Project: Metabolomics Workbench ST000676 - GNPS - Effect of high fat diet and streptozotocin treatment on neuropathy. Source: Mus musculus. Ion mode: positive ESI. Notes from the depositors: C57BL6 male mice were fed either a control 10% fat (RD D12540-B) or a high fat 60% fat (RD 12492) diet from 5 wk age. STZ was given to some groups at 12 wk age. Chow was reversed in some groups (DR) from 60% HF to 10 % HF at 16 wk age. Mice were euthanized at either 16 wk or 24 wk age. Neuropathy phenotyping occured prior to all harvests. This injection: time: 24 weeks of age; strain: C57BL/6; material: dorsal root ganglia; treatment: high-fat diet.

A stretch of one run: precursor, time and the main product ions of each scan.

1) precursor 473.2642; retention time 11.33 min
mz 59.0626, intensity 13
mz 88.1159, intensity 2
mz 226.9997, intensity 3
mz 357.1473, intensity 3
mz 361.1894, intensity 7
mz 413.2719, intensity 36
mz 414.2728, intensity 5
mz 417.2551, intensity 6
mz 456.2411, intensity 3
mz 473.2679, intensity 100

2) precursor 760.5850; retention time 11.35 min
mz 184.0724, intensity 17
mz 760.5837, intensity 100

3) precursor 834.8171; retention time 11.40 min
mz 184.0728, intensity 19
mz 535.4673, intensity 17
mz 535.5489, intensity 69
mz 561.5619, intensity 99
mz 563.5684, intensity 43
mz 591.6180, intensity 21
mz 620.7014, intensity 53
mz 649.5181, intensity 17
mz 649.5973, intensity 28
mz 747.4922, intensity 100

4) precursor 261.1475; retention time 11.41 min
mz 98.9743, intensity 100
mz 99.9808, intensity 26
mz 142.0361, intensity 90
mz 158.9944, intensity 19
mz 159.0278, intensity 58
mz 159.9940, intensity 26
mz 201.0664, intensity 15
mz 201.0876, intensity 22
mz 202.1256, intensity 22
mz 244.1483, intensity 16

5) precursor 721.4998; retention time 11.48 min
mz 59.0624, intensity 11
mz 449.8027, intensity 4
mz 451.2126, intensity 23
mz 580.5247, intensity 20
mz 580.5513, intensity 14
mz 604.6354, intensity 12
mz 606.5491, intensity 100
mz 620.7092, intensity 67
mz 661.3188, intensity 5
mz 719.2560, intensity 6

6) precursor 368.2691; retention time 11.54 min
mz 88.1130, intensity 100
mz 89.1158, intensity 49
mz 90.1207, intensity 8
mz 199.9641, intensity 4
mz 323.3159, intensity 4
mz 333.2778, intensity 2
mz 351.2407, intensity 2
mz 368.2671, intensity 75

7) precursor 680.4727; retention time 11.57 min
mz 439.2038, intensity 3
mz 495.2655, intensity 16
mz 551.3286, intensity 19
mz 607.3902, intensity 24
mz 663.4530, intensity 100

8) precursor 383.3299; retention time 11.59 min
mz 301.1398, intensity 100
mz 383.3295, intensity 81

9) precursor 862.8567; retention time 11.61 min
mz 519.5170, intensity 2
mz 533.5291, intensity 13
mz 535.5457, intensity 4
mz 563.5773, intensity 14
mz 575.5818, intensity 3
mz 577.5939, intensity 2
mz 589.5920, intensity 20
mz 591.6057, intensity 47
mz 845.8502, intensity 3
mz 862.8596, intensity 100

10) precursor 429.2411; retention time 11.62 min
mz 88.1117, intensity 3
mz 102.1265, intensity 2
mz 165.0923, intensity 3
mz 301.1468, intensity 2
mz 324.9606, intensity 3
mz 346.9389, intensity 2
mz 371.1650, intensity 11
mz 376.9263, intensity 2
mz 383.3303, intensity 26
mz 429.2394, intensity 100

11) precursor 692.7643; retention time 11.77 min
mz 244.2607, intensity 3
mz 282.3138, intensity 2
mz 301.1402, intensity 14
mz 302.1420, intensity 12
mz 310.3454, intensity 2
mz 328.3607, intensity 3
mz 413.2669, intensity 31
mz 414.2695, intensity 46
mz 577.5163, intensity 32
mz 692.7644, intensity 100

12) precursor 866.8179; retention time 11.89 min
mz 579.5338, intensity 100
mz 866.8166, intensity 96

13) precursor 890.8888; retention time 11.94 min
mz 533.5313, intensity 7
mz 547.5452, intensity 7
mz 561.5587, intensity 9
mz 591.6074, intensity 18
mz 603.6068, intensity 4
mz 605.6218, intensity 5
mz 617.6221, intensity 8
mz 619.6383, intensity 33
mz 803.5568, intensity 5
mz 890.8894, intensity 100

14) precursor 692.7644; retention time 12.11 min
mz 301.1413, intensity 12
mz 302.1448, intensity 8
mz 328.3573, intensity 81
mz 370.4055, intensity 6
mz 413.2668, intensity 25
mz 414.2693, intensity 39
mz 454.4973, intensity 4
mz 538.5919, intensity 5
mz 577.5168, intensity 21
mz 692.7628, intensity 100

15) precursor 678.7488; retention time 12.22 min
mz 338.3772, intensity 2
mz 356.3885, intensity 100
mz 678.7500, intensity 69

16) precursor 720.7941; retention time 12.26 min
mz 272.2940, intensity 19
mz 300.3254, intensity 7
mz 310.3470, intensity 1
mz 314.3412, intensity 1
mz 338.3774, intensity 2
mz 340.3929, intensity 2
mz 356.3880, intensity 2
mz 579.5317, intensity 4
mz 605.5493, intensity 12
mz 720.7959, intensity 100

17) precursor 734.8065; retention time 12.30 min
mz 184.0726, intensity 10
mz 244.2637, intensity 3
mz 272.2939, intensity 1
mz 282.3155, intensity 3
mz 286.3098, intensity 1
mz 300.3269, intensity 1
mz 310.3457, intensity 1
mz 312.3605, intensity 1
mz 328.3545, intensity 1
mz 734.8098, intensity 100
